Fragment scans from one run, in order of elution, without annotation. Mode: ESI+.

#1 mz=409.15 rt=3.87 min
large: m/z 109.0652; 173.0959; 211.1118; 283.1319; 285.1124; 299.1276; 329.1390; 345.1346; 346.1318; 347.1510; 363.1471; 373.1293; 374.1250; 375.1474; 391.1430; 392.1320; 393.1634; 409.1500

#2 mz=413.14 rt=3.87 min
large: m/z 215.1069; 227.1073; 269.1172; 287.1278; 305.1379; 315.1221; 331.1183; 333.0966; 333.1332; 343.1181; 349.1286; 351.1450; 361.1286; 378.1177; 379.1015; 379.1412; 396.1277; 397.1541

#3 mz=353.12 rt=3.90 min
large: m/z 173.0964; 201.0911; 243.1013; 261.1123; 289.1088; 289.1384; 291.1234; 308.1136; 317.1082; 317.1348; 318.1355; 319.1176; 335.1138; 335.1536; 336.1086; 336.1455; 337.1298; 353.1220

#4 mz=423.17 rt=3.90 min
large: m/z 95.0492; 173.0963; 215.1061; 269.1168; 341.1388; 343.1190; 343.1549; 359.1129; 361.1262; 377.1243; 387.1453; 388.1436; 389.1203; 405.1183; 405.1652; 406.1551; 407.1311; 423.1685

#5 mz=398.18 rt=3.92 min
large: m/z 203.1059; 227.1074; 229.1228; 231.1012; 271.0954; 271.1335; 289.1068; 299.1269; 317.1017; 317.1385; 335.1124; 335.1503; 345.0970; 345.1331; 363.1070; 363.1440; 381.1100; 381.1609

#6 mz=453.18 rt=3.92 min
large: m/z 83.0494; 269.1181; 281.1161; 299.1272; 327.1217; 329.1380; 355.1183; 371.1504; 373.1284; 389.1230; 391.1366; 401.1197; 418.1502; 419.1305; 436.1623; 437.1464; 447.3471; 453.1803

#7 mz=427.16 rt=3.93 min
large: m/z 241.1230; 257.1176; 285.1119; 301.1068; 303.1225; 329.1010; 329.1387; 345.1337; 347.1123; 347.1495; 365.1232; 375.1035; 375.1478; 392.1377; 393.1112; 393.1646; 410.1478; 411.1205

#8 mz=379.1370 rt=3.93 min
large: m/z 227.1070; 269.1174; 287.1294; 315.1237; 317.1399; 333.1356; 334.1293; 361.1284; 361.1772; 362.1227; 362.1641; 379.1383
small: m/z 157.1007; 185.0962; 241.1224; 273.1126; 297.1118; 343.1183

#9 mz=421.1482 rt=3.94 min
large: m/z 357.1357; 403.1391; 404.1263; 404.1816; 421.1490
small: m/z 95.0492; 121.0646; 135.0802; 163.0756; 269.1183; 283.1321; 339.1236; 359.1514; 375.1461; 376.1425; 385.1288; 387.1457; 405.1582

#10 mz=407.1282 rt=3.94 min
large: m/z 343.1174; 343.1546; 361.1274; 371.1136; 372.1476; 389.1200; 389.1725; 390.1197; 390.1598; 391.1440; 407.1318
small: m/z 161.0962; 241.1219; 255.1025; 297.1122; 315.1229; 362.1643; 373.1299

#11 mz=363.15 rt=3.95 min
large: m/z 299.1284; 317.1407; 318.1350; 345.1367; 346.1288; 363.1457
small: m/z 95.0492; 107.0855; 109.0650; 119.0856; 123.0804; 211.1116; 215.1073; 225.1277; 239.1070; 300.1251; 327.1242; 346.1671

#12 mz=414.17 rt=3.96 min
large: m/z 259.1317; 269.1172; 273.1117; 287.1274; 291.1234; 305.1390; 315.1223; 319.1184; 333.0962; 333.1337; 343.1179; 351.1057; 351.1439; 361.1283; 379.0937; 379.1401; 380.1414; 397.1534

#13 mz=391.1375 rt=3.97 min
large: m/z 149.0235; 391.1361
small: m/z 95.0487; 109.0642; 135.0795; 150.0268; 159.0793; 167.0341; 173.0950; 276.2290; 311.1109; 327.1206; 339.1057; 345.1310; 346.1285; 373.1279; 374.1199; 374.1654

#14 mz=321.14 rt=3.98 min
large: m/z 93.0700; 145.1017; 149.0962; 157.1015; 159.1166; 173.0956; 201.0912; 215.1072; 229.1223; 257.1181; 258.1139; 275.1303; 276.1241; 303.1276; 304.1185; 304.1549; 304.1905; 321.1361

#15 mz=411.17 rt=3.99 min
large: m/z 215.1063; 227.1070; 241.1218; 285.1118; 303.1220; 313.1064; 331.1173; 331.1534; 349.1288; 359.1122; 359.1499; 375.1467; 376.1436; 377.1215; 377.1622; 393.1615; 394.1528; 395.1304

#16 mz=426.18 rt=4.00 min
large: m/z 213.0914; 215.1064; 241.1220; 257.1176; 285.1118; 299.1277; 317.1378; 327.1223; 331.1183; 345.1337; 355.1165; 363.1019; 363.1472; 373.1285; 391.1403; 392.1385; 409.1524; 426.1797

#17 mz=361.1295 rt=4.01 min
large: m/z 189.0905; 235.0965; 263.1278; 281.1017; 299.1116; 309.0954; 309.1325; 327.1067; 327.1429; 343.1168; 344.1121; 344.1514; 361.1285
small: m/z 83.0492; 107.0855; 119.0854; 177.0909; 179.0702

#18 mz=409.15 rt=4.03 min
large: m/z 229.1224; 241.1222; 257.1158; 283.1327; 299.1274; 311.1271; 327.1227; 329.1384; 345.1338; 346.1333; 347.1502; 373.1280; 374.1253; 375.1459; 391.1419; 392.1317; 393.1588; 409.1466

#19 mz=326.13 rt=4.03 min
large: m/z 161.0966; 173.0961; 189.0908; 191.1068; 203.1064; 217.0860; 217.1226; 219.1021; 245.1171; 263.0910; 263.1276; 273.1116; 291.1223; 308.1131; 308.1502; 309.0956; 309.1345; 326.1253

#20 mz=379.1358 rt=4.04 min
large: m/z 287.1291; 297.1117; 315.1227; 317.1399; 343.1193; 361.1285; 362.1204; 362.1642; 363.1482; 379.1381
small: m/z 159.0804; 215.1060; 227.1082; 269.1173; 333.1346; 334.1314; 343.1571; 345.1345

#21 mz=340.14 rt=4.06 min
large: m/z 161.0962; 173.0963; 189.0905; 203.1068; 215.1076; 217.0859; 231.1019; 259.0962; 259.1327; 277.1068; 287.1277; 295.1148; 305.1017; 305.1381; 322.1296; 323.1130; 323.1504; 340.1397

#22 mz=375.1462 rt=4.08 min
large: m/z 109.0649; 151.0749; 277.1068; 295.1170; 305.1012; 313.1257; 323.1117; 323.1493; 341.1233; 357.1359; 358.1301; 375.1470
small: m/z 95.0492; 123.0802; 135.0807; 163.0755; 235.0967; 329.1406

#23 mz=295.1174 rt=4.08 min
large: m/z 87.0441; 124.0755; 133.1009; 159.1178; 161.0959; 175.1118; 187.1118; 189.0912; 203.1069; 231.1008; 232.0981; 249.1098; 250.1072; 277.1100; 277.1500; 278.1027; 278.1394; 295.1161

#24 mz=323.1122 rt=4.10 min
large: m/z 131.0854; 171.1169; 189.0905; 199.1118; 203.1069; 215.1076; 231.1010; 259.0954; 259.1314; 260.1294; 278.1389; 288.1240; 291.1328; 291.9829; 305.1419; 306.0970; 306.1347; 323.1113

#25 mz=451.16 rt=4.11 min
large: m/z 83.0493; 95.0493; 109.0650; 173.0961; 210.1099; 223.1117; 299.1284; 325.1434; 371.1501; 387.1462; 388.1418; 415.1414; 417.1593; 433.1549; 434.1473; 435.1660; 447.3466; 451.1565

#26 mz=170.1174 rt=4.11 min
large: m/z 79.0545; 83.0857; 89.0710; 93.0699; 97.1012; 100.1120; 107.0855; 124.1121; 125.0961; 135.0804; 142.1227; 153.0910; 170.1176
small: m/z 81.0701; 86.0602; 108.0888; 109.1012; 152.1069

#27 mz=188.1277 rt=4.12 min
large: m/z 97.1012; 107.0855; 125.0961; 135.0804; 142.1227; 153.0911; 170.1176
small: m/z 79.0545; 81.0701; 83.0857; 93.0699; 108.0889; 109.1012; 124.1121; 126.0993; 136.0839; 152.1071; 171.1209

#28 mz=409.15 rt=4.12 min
large: m/z 109.0647; 199.1113; 257.1169; 283.1331; 299.1276; 301.1433; 327.1224; 329.1383; 345.1345; 346.1305; 347.1486; 363.1457; 373.1261; 375.1465; 391.1382; 392.1312; 393.1592; 409.1466

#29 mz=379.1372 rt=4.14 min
large: m/z 225.1274; 227.1073; 241.1216; 269.1179; 315.1226; 315.1590; 317.1403; 343.1171; 345.1377; 361.1280; 362.1219; 362.1662; 363.1479; 379.1383
small: m/z 157.1014; 297.1112; 333.1343; 361.1739

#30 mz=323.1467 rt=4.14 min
large: m/z 124.0760; 145.1011; 157.1015; 161.0958; 203.1062; 217.1213; 259.0957; 259.1307; 260.1298; 277.1084; 278.1027; 278.1392; 291.9832; 305.1091; 305.1380; 306.0970; 306.1341; 323.1512

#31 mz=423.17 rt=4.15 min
large: m/z 109.0648; 269.1180; 299.1276; 313.1434; 341.1382; 343.1183; 359.1513; 360.1481; 361.1282; 371.1095; 387.1464; 388.1402; 389.1185; 405.1187; 405.1624; 406.1513; 407.1310; 423.1643

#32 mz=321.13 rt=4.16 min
large: m/z 105.0696; 145.1013; 157.1012; 159.1166; 173.0960; 187.1120; 215.1063; 229.1212; 257.1171; 276.1245; 277.1546; 303.1267; 303.1617; 304.1184; 304.1500; 321.1341
small: m/z 201.0909; 258.1130

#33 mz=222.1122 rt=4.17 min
large: m/z 194.1174; 222.1125
small: m/z 91.0542; 107.0855; 119.0490; 131.0854; 135.0808; 149.0961; 159.0810; 163.0391; 163.0750; 163.1116; 177.0908; 178.1225; 195.1205; 204.1015; 205.0853; 205.1205

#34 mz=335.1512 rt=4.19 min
large: m/z 183.1168; 243.1375; 271.1331; 289.1436; 290.1402; 303.1323; 317.1411; 318.1359; 335.1513
small: m/z 145.1012; 157.1014; 159.1163; 185.0961; 187.1116; 215.1076; 229.1211; 299.1287; 317.1045

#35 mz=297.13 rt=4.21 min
large: m/z 119.0852; 145.1014; 149.0957; 161.0963; 173.0961; 177.0909; 191.1067; 215.1071; 233.1167; 234.1126; 252.1221; 261.1122; 263.1277; 279.1207; 280.1187; 280.1550; 281.1395; 297.1285

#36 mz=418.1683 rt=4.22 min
large: m/z 95.0492; 109.0647; 123.0803; 135.0800; 163.0754; 169.0860; 173.0959; 189.0910; 199.1116; 231.1011; 273.1115; 301.1073; 319.1176; 337.1277; 365.1231; 383.1316; 401.1155; 401.1648

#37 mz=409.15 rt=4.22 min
large: m/z 241.1222; 257.1172; 283.1324; 285.1115; 299.1270; 301.1426; 327.1224; 329.1383; 345.1333; 347.1502; 357.1338; 373.1254; 375.1460; 391.1367; 392.1379; 392.1832; 393.1591; 409.1457

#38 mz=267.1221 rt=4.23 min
large: m/z 105.0697; 119.0856; 121.0648; 133.1013; 145.1012; 147.0801; 153.1023; 161.0960; 177.0906; 203.1063; 205.0859; 221.1160; 222.1124; 231.1021; 249.1106; 250.1072; 250.1419; 267.1209

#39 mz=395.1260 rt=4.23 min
large: m/z 215.1072; 271.1310; 285.1118; 287.1277; 313.1431; 315.1218; 331.1193; 331.1482; 332.1521; 333.1341; 343.1178; 349.1291; 361.1269; 377.1193; 377.1689; 378.1595; 379.1371; 395.1309

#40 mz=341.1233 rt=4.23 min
large: m/z 173.0961; 189.0908; 203.1060; 215.1065; 217.0856; 217.1223; 231.1010; 233.1171; 259.1323; 261.1121; 277.1059; 279.1226; 289.1063; 307.1171; 323.1102; 324.1453; 325.1282; 341.1205

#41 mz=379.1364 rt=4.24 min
large: m/z 269.1170; 287.1274; 315.1226; 317.1394; 334.1274; 343.1546; 361.1256; 361.1742; 362.1220; 362.1665; 363.1458; 379.1372
small: m/z 95.0492; 227.1075; 241.1223; 315.1599; 343.1223; 345.1347

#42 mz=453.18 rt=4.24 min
large: m/z 109.0648; 201.0909; 253.1209; 283.1325; 299.1278; 327.1224; 329.1382; 371.1498; 373.1246; 383.1502; 391.1378; 401.1165; 401.1658; 419.1276; 436.1691; 437.1388; 447.3466; 453.1742

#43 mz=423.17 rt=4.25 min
large: m/z 227.1070; 269.1176; 295.1322; 297.1478; 341.1381; 343.1183; 359.1510; 360.1506; 361.1264; 387.1444; 388.1412; 389.1177; 389.1675; 405.1176; 405.1600; 406.1519; 407.1273; 423.1657

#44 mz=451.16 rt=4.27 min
large: m/z 109.0651; 121.0649; 123.0806; 135.0809; 137.0601; 201.0919; 363.1915; 364.1972; 387.1467; 389.1631; 399.1469; 416.1414; 417.1573; 433.1463; 434.1469; 435.1709; 447.3468; 451.1544

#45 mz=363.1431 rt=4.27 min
large: m/z 299.1282; 318.1360; 332.1869; 345.1355; 346.1306; 346.1638; 363.1444
small: m/z 107.0855; 119.0855; 121.0649; 147.0805; 157.1015; 215.1069; 229.1223; 243.1385; 271.1329; 317.1396; 332.1118

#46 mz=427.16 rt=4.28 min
large: m/z 213.0915; 257.1183; 301.1070; 301.1425; 303.1221; 329.1009; 329.1384; 345.1321; 347.1119; 347.1495; 357.1336; 365.1190; 365.1638; 375.1052; 375.1440; 393.1085; 393.1612; 411.1732

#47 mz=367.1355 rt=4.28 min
large: m/z 171.1166; 201.0908; 215.1070; 229.1217; 241.1224; 243.1015; 257.1174; 285.1122; 287.1270; 303.1223; 304.1212; 321.1352; 333.1331; 349.1293; 350.1241; 350.1633; 351.1450; 367.1374

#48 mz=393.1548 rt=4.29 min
large: m/z 241.1229; 283.1323; 313.1425; 329.1375; 330.1365; 331.1536; 347.1501; 357.1348; 375.1452; 376.1384; 376.1861; 377.1651; 393.1537
small: m/z 227.1071; 255.1387; 301.1431; 358.1255; 359.1522

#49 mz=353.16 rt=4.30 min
large: m/z 173.0961; 215.1069; 229.1225; 243.1013; 261.1106; 271.1328; 273.1119; 289.1121; 289.1429; 308.1506; 317.1385; 319.1179; 335.1131; 335.1505; 336.1459; 337.1277; 337.1610; 353.1581

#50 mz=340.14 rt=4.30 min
large: m/z 161.0962; 173.0958; 189.0911; 203.1066; 217.0865; 231.1014; 259.0968; 259.1331; 277.1059; 277.1437; 287.1272; 295.1156; 305.1011; 305.1381; 322.1297; 323.1126; 323.1505; 340.1389

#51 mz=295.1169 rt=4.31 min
large: m/z 105.0701; 107.0854; 133.1010; 147.0806; 157.1009; 159.1171; 161.0959; 175.1118; 189.0909; 203.1067; 231.1009; 232.0968; 249.1099; 250.1070; 277.1078; 278.1029; 278.1389; 295.1156

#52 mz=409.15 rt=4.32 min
large: m/z 215.1070; 229.1225; 283.1324; 285.1119; 299.1273; 327.1229; 329.1375; 345.1340; 347.1482; 357.1330; 373.1245; 374.1250; 375.1025; 375.1472; 391.1360; 392.1302; 393.1591; 409.1445

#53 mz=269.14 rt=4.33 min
large: m/z 105.0697; 107.0856; 109.0649; 119.0854; 135.0806; 145.1012; 161.0965; 177.0912; 205.0869; 205.1225; 207.1015; 223.0961; 224.1282; 233.1172; 251.0891; 251.1265; 252.1205; 253.1065

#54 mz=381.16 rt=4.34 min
large: m/z 215.1068; 229.1222; 255.1379; 257.1169; 271.1320; 283.1324; 301.1427; 317.1387; 318.1370; 319.1544; 345.1340; 346.1320; 347.1123; 347.1494; 363.1470; 364.1414; 365.1180; 365.1640

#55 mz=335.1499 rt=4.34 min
large: m/z 157.1012; 173.0961; 201.0914; 215.1073; 229.1219; 271.1334; 289.1437; 290.1407; 303.1327; 317.1418; 318.1353; 318.2054; 335.1497
small: m/z 169.1003; 183.1164; 208.1204; 271.0974; 299.1282

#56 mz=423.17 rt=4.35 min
large: m/z 93.0700; 95.0493; 109.0648; 135.0804; 299.1277; 313.1429; 341.1385; 343.1538; 359.1486; 361.1681; 387.1448; 388.1398; 389.1168; 389.1690; 405.1578; 406.1506; 407.1262; 423.1648

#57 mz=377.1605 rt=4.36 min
large: m/z 313.1428; 331.1552; 359.1145; 359.1505; 360.1446; 377.1600
small: m/z 95.0493; 95.0855; 99.0442; 119.0856; 225.1277; 229.1223; 285.1122; 314.1407; 332.1523; 341.1374; 342.1361; 360.1894

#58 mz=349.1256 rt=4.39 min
large: m/z 215.1072; 257.1159; 303.1238; 331.1192; 332.1138; 332.1515; 349.1274
small: m/z 83.0493; 157.1011; 171.1168; 173.0961; 187.1116; 229.1214; 243.1015; 243.1377; 285.1482; 304.1570; 331.1576

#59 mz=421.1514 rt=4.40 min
large: m/z 93.0699; 95.0493; 123.0804; 173.0961; 241.1223; 265.1222; 297.1485; 329.1401; 339.1227; 341.1376; 357.1357; 359.1519; 385.1302; 387.1458; 403.1353; 404.1349; 404.1819; 405.1611

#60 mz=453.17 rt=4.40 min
large: m/z 114.0915; 322.2489; 327.1218; 373.1239; 373.1674; 390.1602; 391.1367; 401.1222; 401.1661; 418.1549; 419.1243; 419.1743; 435.1666; 435.3331; 436.1638; 437.1358; 447.3485; 453.1723

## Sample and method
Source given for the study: environmental samples
Acquired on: Q Exactive
Preparation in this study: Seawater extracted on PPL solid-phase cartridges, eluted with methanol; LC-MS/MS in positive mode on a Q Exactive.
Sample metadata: material: seawater dissolved organic matter; extract: PPL solid-phase extraction; method: positive mode
Project: Marine DOM Hawaii K-Bay Survey
Tags: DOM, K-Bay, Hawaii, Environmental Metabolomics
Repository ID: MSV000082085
